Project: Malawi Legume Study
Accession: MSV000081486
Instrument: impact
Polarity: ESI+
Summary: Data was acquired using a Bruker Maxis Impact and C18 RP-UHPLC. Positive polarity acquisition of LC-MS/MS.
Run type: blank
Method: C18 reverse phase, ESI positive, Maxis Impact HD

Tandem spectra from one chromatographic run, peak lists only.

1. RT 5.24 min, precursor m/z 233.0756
[105.034,18.8] [149.943,4.0] [158.952,4.4] [164.999,3.7] [176.067,4.6] [181.016,3.1] [182.992,5.7] [191.055,3.9] [193.022,3.7] [193.058,3.3] [196.984,4.2] [203.024,5.5] [207.051,5.7] [208.984,3.7] [209.069,6.8] [211.107,4.2] [215.020,7.4] [215.084,5.0] [218.077,9.0] [229.996,3.1] [233.077,100.0]

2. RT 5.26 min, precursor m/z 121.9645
[79.055,5.7] [88.017,9.6] [90.945,5.4] [102.950,7.7] [105.067,5.4] [109.034,7.7] [121.966,100.0]

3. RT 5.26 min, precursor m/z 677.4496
[337.103,47.9] [338.111,12.2] [365.136,100.0] [366.140,25.4] [367.146,3.0] [677.445,9.4]

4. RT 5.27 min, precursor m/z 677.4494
[337.105,51.7] [338.106,9.1] [365.066,2.9] [365.136,100.0] [366.136,23.5] [677.445,14.6]

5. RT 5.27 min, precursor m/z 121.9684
[94.073,8.0] [104.008,10.4] [121.965,100.0]

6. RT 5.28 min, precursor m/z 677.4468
[337.104,46.9] [338.108,8.6] [365.136,100.0] [366.138,17.7] [677.450,11.4]

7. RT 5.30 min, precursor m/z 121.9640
[80.048,6.6] [81.043,5.7] [96.083,7.2] [107.061,7.2] [115.946,9.0] [121.966,100.0]

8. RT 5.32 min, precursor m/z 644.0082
[89.006,5.8] [95.046,5.8] [119.046,6.0] [150.064,8.4] [187.105,7.2] [188.078,5.5] [261.066,9.6] [329.000,6.5] [334.092,7.9] [337.103,19.4] [373.065,7.7] [383.202,9.1] [398.915,6.7] [413.899,6.0] [454.107,6.5] [466.162,6.7] [476.968,6.5] [602.018,11.3] [611.238,6.5] [629.968,7.2] [641.995,6.0] [644.011,100.0]

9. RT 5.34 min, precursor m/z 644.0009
[149.009,49.2] [149.061,96.9] [166.977,46.1] [173.096,55.4] [227.128,35.4] [256.105,36.9] [262.958,41.5] [272.135,66.1] [284.019,38.5] [284.099,41.5] [334.088,44.6] [337.092,38.5] [337.117,49.2] [365.136,95.4] [405.981,36.9] [409.060,50.8] [418.097,38.5] [501.123,36.9] [582.038,50.8] [599.955,38.5] [601.790,49.2] [641.004,100.0]

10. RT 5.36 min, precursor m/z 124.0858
[82.065,2.9] [83.061,1.9] [84.959,2.6] [110.948,2.2] [113.963,2.0] [115.896,2.2] [124.086,100.0]

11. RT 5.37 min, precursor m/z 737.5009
[141.088,4.6] [149.006,6.5] [176.144,5.7] [189.025,5.2] [238.105,4.9] [259.976,4.9] [324.983,5.2] [337.106,7.3] [389.091,5.1] [391.097,5.4] [413.020,5.1] [447.313,4.7] [457.358,4.6] [569.894,5.2] [593.320,6.9] [622.035,6.7] [644.023,8.3] [655.615,5.5] [664.004,4.7] [695.091,6.2] [735.276,5.2] [737.501,100.0]

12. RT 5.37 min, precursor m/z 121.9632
[99.949,11.5] [100.948,7.6] [103.960,4.8] [107.071,5.6] [108.953,6.2] [116.963,8.1] [121.966,100.0]

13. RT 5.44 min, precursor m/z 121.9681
[90.951,7.2] [98.951,4.7] [103.958,6.9] [119.028,8.9] [121.965,100.0]

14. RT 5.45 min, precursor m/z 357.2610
[77.040,10.4] [105.034,35.9] [107.059,7.8] [123.079,9.1] [152.945,7.1] [159.011,9.4] [163.074,53.1] [186.130,8.1] [199.098,7.4] [237.902,7.8] [271.062,7.1] [298.000,10.4] [319.212,11.7] [337.216,8.1] [339.221,8.4] [339.246,8.7] [340.191,8.4] [348.673,9.4] [355.103,12.6] [355.210,16.8] [355.282,49.5] [357.259,100.0]

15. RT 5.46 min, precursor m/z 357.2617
[93.022,4.6] [105.032,7.1] [115.036,4.8] [137.007,3.8] [163.074,61.6] [196.086,5.4] [231.064,6.3] [255.023,4.0] [277.085,5.9] [281.029,5.6] [302.158,6.1] [305.079,5.3] [308.904,4.0] [314.095,4.9] [333.917,4.8] [335.201,4.0] [340.234,4.3] [341.079,4.0] [345.094,4.0] [355.200,5.9] [355.283,48.4] [357.262,100.0]

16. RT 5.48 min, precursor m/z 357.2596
[105.036,6.9] [147.088,5.8] [158.033,6.2] [163.075,63.0] [172.088,7.4] [192.108,5.1] [215.025,5.3] [229.123,6.5] [239.095,5.5] [245.126,5.1] [251.157,6.0] [257.132,6.7] [263.243,5.5] [283.023,6.2] [295.050,7.4] [338.999,6.2] [339.229,12.2] [340.844,8.8] [355.131,7.4] [355.225,7.9] [355.278,41.6] [357.260,100.0]

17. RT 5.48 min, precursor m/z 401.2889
[115.960,8.3] [133.970,16.3] [141.001,8.5] [149.059,9.1] [163.076,14.9] [169.020,9.3] [212.243,8.3] [213.133,10.9] [215.025,21.6] [245.935,12.0] [343.091,12.5] [348.115,9.3] [366.938,9.1] [366.999,15.2] [376.993,21.6] [387.010,10.1] [391.011,12.8] [399.076,13.3] [399.178,13.1] [399.306,47.5] [399.685,9.1] [401.287,100.0]

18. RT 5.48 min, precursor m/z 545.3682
[135.022,3.1] [177.101,3.1] [189.111,4.5] [215.033,5.5] [233.073,6.6] [237.027,3.1] [243.137,2.9] [291.065,4.8] [313.271,2.9] [331.964,3.2] [337.102,46.1] [338.105,5.8] [343.002,2.9] [346.923,3.6] [377.064,6.1] [394.664,2.9] [434.198,4.5] [509.055,3.1] [509.911,5.1] [524.389,3.5] [542.944,3.9] [545.368,100.0]

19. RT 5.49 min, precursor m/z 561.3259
[95.086,8.8] [105.039,6.6] [185.995,5.7] [234.078,6.6] [251.121,9.0] [282.888,6.3] [299.171,7.4] [337.104,11.6] [338.125,6.8] [390.079,6.6] [390.688,7.0] [428.871,7.4] [457.286,7.0] [469.118,7.2] [479.213,7.4] [515.309,12.7] [516.314,9.4] [531.145,5.9] [536.631,6.1] [541.059,6.6] [542.311,7.0] [561.323,100.0]

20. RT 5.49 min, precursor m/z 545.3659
[86.098,8.3] [127.044,6.8] [147.114,6.6] [147.951,5.1] [186.125,6.4] [197.011,7.7] [202.999,6.2] [209.064,5.8] [233.055,5.8] [233.072,5.1] [257.049,5.6] [261.067,6.0] [261.102,5.3] [337.105,100.0] [338.100,10.7] [389.075,5.3] [484.589,6.6] [501.542,6.2] [502.268,5.3] [542.194,8.3] [543.070,6.2] [545.365,91.7]

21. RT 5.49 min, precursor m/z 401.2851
[133.969,13.0] [151.983,7.2] [184.006,5.8] [194.914,6.0] [197.011,10.8] [215.023,6.2] [246.925,9.6] [260.020,5.4] [263.955,5.4] [267.054,6.2] [289.954,5.6] [307.974,6.6] [315.045,6.4] [346.992,17.2] [356.883,7.2] [357.004,14.4] [358.002,5.8] [377.007,12.4] [391.701,6.2] [399.086,7.8] [399.308,48.0] [401.287,100.0]

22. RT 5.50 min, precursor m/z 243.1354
[99.080,3.0] [105.034,3.2] [115.040,2.6] [128.080,3.5] [133.089,2.0] [149.135,3.3] [156.079,3.6] [160.083,2.0] [183.099,2.2] [185.084,1.9] [203.100,3.5] [204.017,2.5] [204.051,3.2] [207.106,3.2] [216.123,3.7] [218.897,2.0] [219.135,4.0] [223.065,3.5] [224.210,2.4] [225.085,2.6] [231.057,3.1] [243.134,100.0]

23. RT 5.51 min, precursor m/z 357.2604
[105.032,13.1] [137.100,1.7] [139.147,2.2] [142.026,1.7] [144.061,2.4] [149.061,2.8] [163.073,15.2] [172.087,2.8] [191.170,2.0] [193.119,1.7] [217.120,1.5] [257.161,2.0] [260.059,3.2] [286.074,2.6] [337.315,1.7] [339.230,1.6] [341.262,1.7] [350.676,2.0] [350.908,1.9] [353.123,3.6] [355.282,16.7] [357.262,100.0]

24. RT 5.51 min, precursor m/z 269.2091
[83.084,9.3] [106.039,11.1] [121.064,5.9] [133.096,5.4] [136.065,6.7] [136.107,7.7] [142.007,9.8] [158.189,7.7] [169.163,6.4] [173.977,6.2] [184.064,4.6] [193.087,5.9] [195.091,5.9] [209.070,5.7] [209.948,5.9] [211.133,6.4] [217.117,6.4] [224.165,9.8] [240.054,8.0] [251.193,5.9] [266.930,6.4] [269.207,100.0]

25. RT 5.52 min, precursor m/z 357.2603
[113.072,2.1] [117.998,2.0] [131.095,3.1] [132.082,2.0] [157.097,1.6] [163.074,25.9] [171.017,1.6] [181.078,1.9] [212.914,1.6] [218.086,2.6] [227.026,2.2] [265.246,1.7] [267.054,2.2] [305.359,2.3] [313.845,2.1] [314.083,2.0] [320.098,1.8] [334.106,2.3] [337.176,1.8] [339.288,2.2] [355.284,10.0] [357.262,100.0]

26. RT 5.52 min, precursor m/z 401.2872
[115.960,3.3] [133.967,6.3] [163.077,6.0] [165.077,3.4] [178.997,3.9] [194.975,3.8] [197.009,10.1] [215.022,4.5] [243.939,4.0] [272.142,3.2] [296.980,3.5] [311.925,3.4] [316.990,3.3] [356.992,3.3] [357.988,4.3] [366.990,7.5] [376.998,4.2] [384.070,3.3] [393.977,5.7] [399.161,4.2] [399.307,22.4] [401.286,100.0]

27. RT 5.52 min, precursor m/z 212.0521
[105.033,46.4] [109.010,6.3] [137.966,8.2] [149.059,69.4] [151.067,6.0] [153.053,8.5] [169.081,8.5] [172.953,9.1] [175.086,9.1] [176.001,10.1] [193.054,11.7] [212.052,100.0]

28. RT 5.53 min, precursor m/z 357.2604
[77.007,1.5] [103.987,1.6] [105.034,7.9] [163.038,1.8] [163.074,14.4] [248.967,1.8] [272.156,1.4] [283.281,1.7] [285.084,1.4] [295.177,1.3] [299.161,1.4] [311.042,2.0] [313.937,1.4] [314.077,1.8] [315.045,1.6] [331.277,1.9] [334.025,1.4] [339.220,4.4] [345.962,1.4] [355.182,1.6] [355.280,18.6] [357.262,100.0]

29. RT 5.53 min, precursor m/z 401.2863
[90.949,4.0] [115.958,8.8] [131.973,3.3] [133.016,3.4] [133.970,5.9] [197.017,3.3] [212.915,3.9] [265.987,4.1] [285.063,3.2] [287.946,3.8] [321.011,3.3] [326.991,3.1] [360.190,4.3] [366.995,8.5] [367.997,3.3] [371.734,3.5] [376.999,7.4] [385.283,3.6] [389.099,4.4] [399.076,3.6] [399.310,21.1] [401.287,100.0]

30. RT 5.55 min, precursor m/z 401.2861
[115.957,3.6] [133.969,8.6] [149.056,7.3] [151.980,6.6] [160.991,5.2] [163.075,4.0] [167.930,4.0] [215.020,4.6] [215.072,6.9] [300.810,5.0] [318.989,3.7] [327.846,4.8] [329.153,5.8] [335.183,4.0] [343.142,5.2] [356.991,9.7] [359.011,6.5] [366.994,9.9] [367.999,3.6] [377.002,7.0] [399.314,25.0] [401.288,100.0]

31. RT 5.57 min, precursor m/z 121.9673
[79.019,6.8] [99.942,3.4] [108.957,3.8] [113.965,10.2] [121.966,100.0]

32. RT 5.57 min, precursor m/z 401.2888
[133.973,8.1] [143.003,3.7] [149.059,8.8] [154.967,3.8] [159.013,3.8] [160.996,4.8] [163.067,5.7] [181.078,3.4] [191.960,3.8] [193.120,5.8] [295.098,3.4] [301.281,3.8] [318.115,3.8] [328.167,3.5] [331.089,3.7] [356.998,7.4] [366.999,7.9] [377.991,3.8] [379.013,3.8] [381.801,5.8] [399.307,26.1] [401.289,100.0]

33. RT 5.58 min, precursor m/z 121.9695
[99.948,5.7] [100.012,13.8] [103.955,5.4] [115.997,8.1] [121.966,100.0]

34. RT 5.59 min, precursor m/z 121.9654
[110.027,9.1] [113.963,11.6] [121.965,100.0]

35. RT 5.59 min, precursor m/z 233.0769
[99.984,4.2] [104.008,3.5] [105.038,3.5] [107.949,3.8] [131.002,4.5] [149.061,4.7] [150.941,7.3] [163.070,4.5] [169.848,2.9] [171.114,4.7] [179.004,4.4] [192.952,5.5] [192.979,3.1] [197.008,5.3] [197.032,3.1] [202.065,2.9] [209.971,4.5] [215.025,10.9] [217.168,5.3] [219.010,3.1] [233.078,100.0]

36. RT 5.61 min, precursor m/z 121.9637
[113.962,18.2] [119.032,10.0] [121.967,100.0]

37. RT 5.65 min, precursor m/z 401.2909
[93.070,7.0] [115.961,15.3] [124.034,6.6] [141.995,8.5] [151.979,14.3] [160.990,9.9] [164.079,7.0] [184.109,10.6] [218.843,6.8] [245.938,6.8] [289.957,7.0] [330.173,7.7] [335.989,8.0] [344.134,9.9] [366.995,14.1] [371.072,10.8] [377.005,14.6] [377.978,7.7] [387.005,20.4] [399.214,7.5] [399.307,43.9] [401.286,100.0]

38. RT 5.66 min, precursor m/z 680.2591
[243.099,2.8] [337.105,54.4] [338.107,7.1] [365.135,100.0] [366.139,24.2] [367.140,4.5]

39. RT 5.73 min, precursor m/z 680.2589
[337.105,55.1] [338.106,6.6] [365.136,100.0] [366.141,17.4] [367.143,5.5]

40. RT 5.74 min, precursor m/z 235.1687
[77.037,3.5] [86.056,4.2] [121.100,4.4] [123.043,4.4] [135.076,4.0] [159.008,4.4] [162.974,5.2] [174.097,3.5] [177.011,4.7] [179.108,10.1] [180.084,3.9] [180.102,3.5] [193.124,3.7] [210.948,4.5] [211.929,3.9] [212.879,3.5] [212.985,4.0] [215.094,4.7] [226.166,6.0] [231.149,5.5] [231.933,5.0] [235.167,100.0]

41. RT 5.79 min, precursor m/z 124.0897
[96.999,4.6] [102.971,2.9] [107.060,3.3] [113.965,2.7] [124.087,100.0]

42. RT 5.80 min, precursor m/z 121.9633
[80.058,69.2] [80.932,82.1] [90.932,51.3] [106.953,100.0] [110.019,69.2] [113.971,69.2]

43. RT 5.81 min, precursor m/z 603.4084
[102.068,8.8] [111.082,9.9] [133.084,11.0] [160.990,7.9] [182.041,10.5] [216.898,9.6] [217.124,9.6] [237.942,7.4] [237.975,7.6] [253.080,8.2] [263.087,10.8] [288.077,6.8] [288.924,6.8] [291.121,11.0] [295.180,7.1] [327.062,9.9] [337.094,15.0] [365.138,17.0] [383.148,6.8] [536.321,7.6] [571.499,9.1] [603.409,100.0]

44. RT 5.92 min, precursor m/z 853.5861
[118.098,2.8] [232.841,2.6] [292.217,2.3] [300.000,3.1] [301.034,4.1] [409.366,2.6] [413.037,2.4] [417.901,2.6] [446.884,3.3] [526.394,2.4] [549.780,3.1] [564.095,2.5] [622.027,3.9] [641.015,2.5] [680.104,2.4] [764.689,2.6] [765.988,3.6] [774.437,3.0] [833.561,2.3] [849.617,2.7] [851.422,4.4] [853.587,100.0]

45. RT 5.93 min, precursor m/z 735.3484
[221.055,3.1] [321.140,12.2] [337.105,5.3] [421.233,100.0] [422.234,19.5] [423.235,3.0]

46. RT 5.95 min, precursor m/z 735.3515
[321.143,11.1] [322.143,2.0] [337.104,7.1] [421.160,3.0] [421.232,100.0] [422.238,15.1] [423.248,2.5]

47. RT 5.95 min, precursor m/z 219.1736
[105.032,37.0] [107.044,3.9] [116.965,3.5] [133.078,3.5] [150.083,4.6] [152.981,3.9] [160.119,6.1] [161.105,4.4] [167.022,4.6] [175.117,4.6] [177.093,3.7] [179.002,8.8] [190.958,4.1] [196.998,7.2] [198.020,4.8] [203.145,7.9] [204.057,6.3] [205.019,4.2] [209.119,5.0] [215.013,10.1] [216.058,6.6] [219.172,100.0]

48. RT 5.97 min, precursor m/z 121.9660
[80.933,3.5] [99.948,8.1] [113.961,3.0] [121.967,100.0]

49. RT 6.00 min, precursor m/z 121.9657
[80.938,7.8] [90.948,4.1] [98.016,8.3] [98.949,5.1] [99.946,7.8] [121.965,100.0]

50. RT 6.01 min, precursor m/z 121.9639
[105.069,5.5] [107.023,7.2] [119.029,12.1] [121.966,100.0]

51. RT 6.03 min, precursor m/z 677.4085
[337.102,52.7] [338.106,8.1] [365.137,100.0] [366.139,23.6] [367.136,2.1] [677.411,21.0]

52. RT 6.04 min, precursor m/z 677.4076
[87.045,2.4] [243.104,2.2] [337.103,53.2] [338.103,2.9] [365.135,100.0] [366.140,27.3] [631.402,3.6] [677.410,27.2]

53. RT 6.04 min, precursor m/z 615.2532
[149.065,9.2] [215.090,4.6] [230.037,5.3] [236.926,5.3] [241.945,7.2] [245.934,6.1] [246.920,10.2] [249.975,5.9] [252.927,4.6] [270.911,5.3] [282.272,5.4] [287.948,5.4] [317.043,4.8] [337.062,4.9] [337.106,100.0] [338.110,48.1] [339.113,4.9] [365.140,8.7] [391.972,6.9] [393.979,6.2] [507.558,5.6] [540.000,7.4]

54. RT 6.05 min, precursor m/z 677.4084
[337.104,53.9] [338.112,9.5] [365.135,100.0] [366.137,16.9] [367.139,4.8] [631.384,2.6] [631.428,2.2] [677.412,14.1]

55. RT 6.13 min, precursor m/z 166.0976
[84.961,25.4] [102.965,3.7] [107.052,7.0] [120.079,10.3] [124.087,52.3] [125.021,4.5] [125.083,11.8] [125.985,10.7] [141.038,6.2] [145.002,3.5] [148.038,4.3] [148.086,4.8] [149.011,6.8] [149.086,8.1] [162.008,24.0] [163.026,3.5] [166.100,100.0]

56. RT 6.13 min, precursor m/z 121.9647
[90.953,7.1] [103.958,4.1] [113.965,7.6] [121.966,100.0]

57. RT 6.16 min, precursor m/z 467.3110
[89.057,8.9] [134.992,6.6] [147.012,6.6] [149.060,8.2] [175.131,19.4] [179.965,8.9] [180.990,14.1] [202.927,9.2] [296.141,6.6] [310.914,7.6] [319.146,8.6] [323.116,7.9] [334.097,12.2] [337.092,7.9] [344.002,8.6] [377.171,7.9] [401.213,11.2] [407.052,7.9] [435.030,8.2] [462.160,8.6] [464.309,10.9] [467.305,100.0]

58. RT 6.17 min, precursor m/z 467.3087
[149.057,8.4] [158.062,7.9] [176.953,6.5] [186.124,7.3] [217.072,7.0] [241.072,6.5] [259.130,8.1] [271.007,9.0] [282.896,6.2] [283.970,8.4] [337.103,8.1] [355.123,6.5] [371.079,7.6] [405.212,7.6] [406.190,9.0] [410.192,6.7] [424.032,8.1] [427.035,12.1] [433.158,6.7] [445.128,12.9] [464.300,16.3] [467.312,100.0]

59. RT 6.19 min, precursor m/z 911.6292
[86.095,3.3] [218.157,3.6] [251.213,3.6] [259.954,3.3] [270.094,4.5] [331.198,3.6] [337.115,2.7] [419.222,2.8] [422.099,3.0] [474.034,3.5] [495.803,2.8] [524.984,3.4] [533.464,3.9] [589.878,3.5] [603.401,3.0] [672.347,4.2] [690.853,2.8] [848.842,2.9] [907.683,3.3] [909.467,3.4] [910.110,3.0] [911.626,100.0]

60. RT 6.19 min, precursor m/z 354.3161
[97.989,49.1] [109.099,85.9] [118.077,79.0] [125.132,35.1] [139.078,52.6] [147.081,45.6] [149.095,100.0] [163.072,54.4] [177.024,40.4] [181.029,40.4] [192.182,40.4] [203.141,35.1] [242.027,38.6] [251.272,47.4] [266.968,36.8] [270.970,54.4] [306.848,38.6] [312.969,35.1] [321.250,36.8] [331.303,43.9] [349.318,75.5] [349.918,50.9]
